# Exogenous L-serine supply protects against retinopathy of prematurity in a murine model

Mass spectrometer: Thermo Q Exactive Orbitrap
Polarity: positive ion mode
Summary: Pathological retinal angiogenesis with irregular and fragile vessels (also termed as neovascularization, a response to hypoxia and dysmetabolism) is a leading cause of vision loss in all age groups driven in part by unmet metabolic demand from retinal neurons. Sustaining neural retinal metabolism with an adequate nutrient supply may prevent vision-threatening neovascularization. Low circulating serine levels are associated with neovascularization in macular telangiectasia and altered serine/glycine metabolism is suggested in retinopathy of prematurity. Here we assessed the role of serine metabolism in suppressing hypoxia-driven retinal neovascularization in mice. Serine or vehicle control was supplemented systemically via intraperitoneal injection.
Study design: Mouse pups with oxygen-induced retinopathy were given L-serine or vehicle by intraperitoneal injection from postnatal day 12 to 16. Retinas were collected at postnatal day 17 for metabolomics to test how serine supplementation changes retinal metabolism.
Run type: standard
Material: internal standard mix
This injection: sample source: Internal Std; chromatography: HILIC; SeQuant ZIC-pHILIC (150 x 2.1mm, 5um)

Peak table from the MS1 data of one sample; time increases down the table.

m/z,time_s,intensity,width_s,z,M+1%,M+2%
293.0621,647,1.4e4,61,-,-,-
69.8925,647,1.2e4,8,-,-,-
88.4574,647,1.2e4,10,-,-,-
157.2582,647,1.1e4,13,-,-,-
78.3578,647,1.1e4,14,-,-,-
182.0214,647,9.9e3,8,-,-,-
462.1496,647,9.8e3,15,-,-,-
97.0651,647,9.2e3,129,-,-,-
211.0161,647,8.6e3,5,-,-,-
78.3263,647,8.5e3,12,-,-,-
320.2419,647,7.7e3,8,-,-,-
182.1645,647,7.6e3,74,-,-,-
420.3175,647,6.9e3,72,-,-,-
171.0991,647,6.0e3,47,-,-,-
145.0130,649,4.1e4,14,-,-,-
324.8444,649,2.9e4,41,-,-,-
147.0122,649,1.6e4,40,-,-,-
78.3572,649,1.4e4,11,-,-,-
120.0778,649,1.3e4,14,-,-,-
242.0832,649,1.1e4,12,-,-,-
241.0493,649,1.1e4,12,-,-,-
69.8930,649,1.0e4,16,-,-,-
133.9958,649,9.7e3,19,-,-,-
100.6458,649,9.5e3,20,-,-,-
84.6714,649,9.3e3,12,-,-,-
121.7141,649,7.1e3,8,-,-,-
233.0623,649,7.0e3,58,-,-,-
111.1169,649,7.0e3,87,-,-,-
185.1166,649,7.0e3,116,-,-,-
247.1655,649,6.4e3,13,-,-,-
226.4543,649,6.4e3,12,-,-,-
187.1433,649,6.1e3,29,-,-,-
75.0645,650,3.7e4,9,-,-,-
322.8463,650,1.9e4,60,-,-,-
229.0673,650,1.6e4,44,-,-,-
151.0288,650,1.5e4,16,-,-,-
221.8463,650,1.1e4,22,-,-,-
121.0572,650,7.3e3,8,-,-,-
157.2599,650,6.9e3,9,-,-,-
629.0462,650,6.6e3,9,-,-,-
